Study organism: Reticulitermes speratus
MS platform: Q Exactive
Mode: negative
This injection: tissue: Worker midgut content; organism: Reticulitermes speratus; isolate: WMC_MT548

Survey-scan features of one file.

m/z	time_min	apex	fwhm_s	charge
325.8621	20.07	1.4e4	90	-
572.7889	20.07	1.3e4	56	-
342.8241	20.13	1.7e4	51	-
308.9605	20.13	1.3e4	45	-
343.0447	20.15	1.4e4	26	-
313.2382	20.15	1.3e4	153	-
418.8452	20.15	1.3e4	24	-
307.8900	20.18	1.6e4	122	-
422.9440	20.18	1.4e4	42	-
261.8508	20.18	1.3e4	32	-
244.9851	20.18	1.3e4	33	-
533.8060	20.21	2.0e4	43	-
420.8914	20.21	1.3e4	34	-
364.8867	20.24	1.4e4	111	-
698.9099	20.24	1.4e4	16	-
349.9444	20.24	1.4e4	34	-
459.8044	20.24	1.3e4	20	-
357.0605	20.26	1.5e4	64	-
374.8950	20.29	1.7e4	92	-
321.9040	20.31	1.9e4	84	-
547.1534	20.31	1.5e4	64	-
545.3713	20.31	1.5e4	14	-
248.9809	20.31	1.5e4	13	-
322.9871	20.31	1.4e4	35	-
464.3135	20.34	4.3e4	11	1
430.8852	20.34	1.5e4	37	-
410.8116	20.36	1.5e4	20	-
657.2557	20.39	1.8e4	15	-
660.7091	20.39	1.4e4	16	-
453.8567	20.39	1.4e4	35	-
343.1239	20.42	1.4e4	88	-
492.8047	20.45	2.1e4	73	-
412.8517	20.45	1.3e4	41	-
469.7800	20.48	2.2e4	25	-
416.8317	20.51	1.4e4	69	-
346.9240	20.56	1.8e4	20	-
264.8738	20.56	1.5e4	38	-
466.3290	20.58	2.6e4	11	-
447.9226	20.58	1.4e4	91	-
489.8274	20.61	1.8e4	37	-
521.8097	20.61	1.4e4	103	-
488.8273	20.64	3.2e4	54	-
488.8778	20.64	1.7e4	10	-
294.9536	20.64	1.5e4	101	-
302.9429	20.64	1.3e4	102	-
374.8456	20.64	1.3e4	71	-
494.8250	20.64	1.3e4	9	-
424.8674	20.67	1.5e4	13	-
414.9115	20.67	1.4e4	17	-
412.8518	20.67	1.4e4	16	-
440.8877	20.69	3.9e4	790	-
495.8439	20.69	1.4e4	13	-
475.8099	20.73	1.3e4	34	-
608.8095	20.73	1.3e4	17	-
481.3316	20.76	1.6e4	8	-
307.9370	20.76	1.6e4	21	-
722.4609	20.79	2.0e4	27	-
430.8853	20.79	1.7e4	23	-
371.8494	20.79	1.6e4	95	-
341.8798	20.79	1.6e4	71	-
289.9367	20.82	1.5e4	15	-
343.8931	20.82	1.3e4	76	-
286.8741	20.85	1.7e4	19	-
444.9099	20.85	1.4e4	16	-
592.8351	20.85	1.3e4	24	-
553.4577	20.87	1.9e4	8	-
421.8418	20.87	1.6e4	26	-
539.8226	20.90	1.7e4	61	-
299.2588	21.02	3.7e4	15	1
437.8142	21.02	1.6e4	75	-
261.8507	21.02	1.4e4	54	-
348.9133	21.02	1.3e4	23	-
311.8514	21.02	1.3e4	78	-
437.8468	21.04	1.7e4	18	-
614.8281	21.04	1.3e4	14	-
343.0446	21.04	1.3e4	16	-
572.7892	21.07	1.8e4	23	-
585.8191	21.07	1.6e4	45	-
438.9176	21.07	1.6e4	84	-
296.8996	21.07	1.4e4	71	-
425.8407	21.07	1.3e4	27	-
550.7981	21.09	2.5e4	64	-
703.2614	21.09	1.9e4	78	-
430.8849	21.09	1.6e4	7	-
601.7935	21.09	1.3e4	22	-
268.9723	21.09	1.3e4	41	-
426.8378	21.12	1.4e4	47	-
350.8575	21.19	4.3e4	6	-
348.8589	21.19	3.2e4	17	-
660.7094	21.19	2.6e4	16	-
560.3353	21.19	2.2e4	8	-
566.7719	21.19	2.2e4	28	-
353.8550	21.19	2.1e4	30	-
445.8315	21.19	1.8e4	175	-
432.8194	21.19	1.8e4	13	-
283.9291	21.19	1.6e4	66	-
300.9193	21.19	1.5e4	72	-
451.8665	21.19	1.4e4	40	-
374.8950	21.22	1.8e4	53	-
453.8818	21.22	1.4e4	16	-
533.8062	21.25	1.7e4	11	-
667.4377	21.25	1.5e4	15	-
494.8250	21.25	1.3e4	58	-
309.8560	21.28	4.2e4	15	-
435.8935	21.28	1.4e4	23	-
313.2382	21.31	1.9e4	10	-
434.8719	21.31	1.8e4	50	-
241.9459	21.31	1.7e4	71	-
472.9038	21.37	1.6e4	38	-
346.8726	21.37	1.4e4	49	-
666.4346	21.40	3.4e4	17	-
271.9213	21.40	1.4e4	21	-
384.1603	21.42	3.9e4	10	-
467.1887	21.42	2.5e4	8	-
499.3629	21.42	1.9e4	9	-
442.1654	21.45	2.2e4	12	-
348.8432	21.45	1.6e4	142	-
237.8971	21.45	1.4e4	32	-
434.8922	21.48	1.9e4	42	-
698.9101	21.48	1.3e4	23	-
601.7935	21.51	1.4e4	43	-
348.9131	21.54	1.4e4	27	-
521.8095	21.57	2.0e4	25	-
489.8275	21.57	1.6e4	73	-
453.8214	21.57	1.5e4	14	-
321.9039	21.60	1.9e4	49	-
325.8532	21.60	1.7e4	50	-
320.9069	21.60	1.3e4	14	-
301.9338	21.63	1.6e4	77	-
430.8847	21.63	1.4e4	24	-
474.8342	21.66	2.2e4	22	-
490.3293	21.69	3.1e4	8	-
343.0447	21.69	1.6e4	45	-
488.8782	21.69	1.4e4	17	-
295.0430	21.71	1.4e4	65	-
292.9868	21.71	1.3e4	22	-
588.7632	21.73	1.6e4	30	-
433.3314	21.76	3.1e4	18	-
456.8847	21.76	1.5e4	45	-
432.8197	21.79	2.3e4	18	-
337.9520	21.79	2.0e4	85	-
366.8859	21.79	1.9e4	50	-
492.8046	21.79	1.9e4	68	-
421.8418	21.79	1.7e4	38	-
418.8444	21.79	1.7e4	20	-
351.8676	21.79	1.6e4	19	-
358.8193	21.79	1.5e4	13	-
311.8512	21.79	1.4e4	38	-
495.8436	21.79	1.4e4	35	-
502.8587	21.79	1.3e4	35	-
348.8694	21.82	1.3e4	61	-
428.8387	21.84	1.5e4	17	-
249.0666	21.90	4.3e4	1449	-
409.9554	21.90	1.5e4	86	-
408.8939	21.90	1.3e4	16	-
338.8582	21.92	1.9e4	33	-
533.8064	21.92	1.8e4	69	-
380.8995	21.92	1.6e4	10	-
469.7799	21.92	1.4e4	74	-
469.8653	21.92	1.3e4	54	-
426.8380	21.95	1.5e4	49	-
392.8689	21.95	1.3e4	111	-
427.8561	21.98	1.9e4	25	-
585.8192	22.01	1.6e4	60	-
411.8815	22.01	1.6e4	18	-
457.1187	22.01	1.4e4	13	-
291.8745	22.03	1.4e4	125	-
261.8507	22.03	1.3e4	16	-
315.0496	22.06	1.3e4	19	-
346.9240	22.12	1.5e4	69	-
380.8994	22.14	1.5e4	69	-
258.9831	22.17	2.2e4	12	-
493.2046	22.17	2.1e4	10	-
504.8503	22.17	1.3e4	22	-
410.1759	22.21	2.0e4	14	-
703.2612	22.21	1.9e4	51	-
480.9891	22.23	2.0e4	113	-
374.8456	22.23	1.5e4	68	-
468.8947	22.23	1.5e4	51	-
232.9141	22.29	1.7e4	15	-
348.9395	22.29	1.7e4	25	-
422.9440	22.29	1.4e4	67	-
1043.3334	22.31	2.6e4	11	-
572.7887	22.31	1.5e4	41	-
491.8239	22.31	1.4e4	18	-
414.9112	22.31	1.4e4	65	-
342.8241	22.38	1.5e4	18	-
981.3218	22.38	1.4e4	11	-
550.7974	22.42	1.6e4	54	-
343.1238	22.42	1.6e4	22	-
322.9875	22.42	1.4e4	9	-
566.7717	22.45	1.5e4	31	-
342.8960	22.48	1.5e4	44	-
259.9335	22.48	1.4e4	101	-
446.9049	22.50	2.6e4	8	-
453.8824	22.50	1.5e4	8	-
451.8672	22.50	1.4e4	20	-
505.8337	22.56	1.3e4	17	-
369.9215	22.56	1.3e4	89	-
292.9867	22.56	1.3e4	43	-
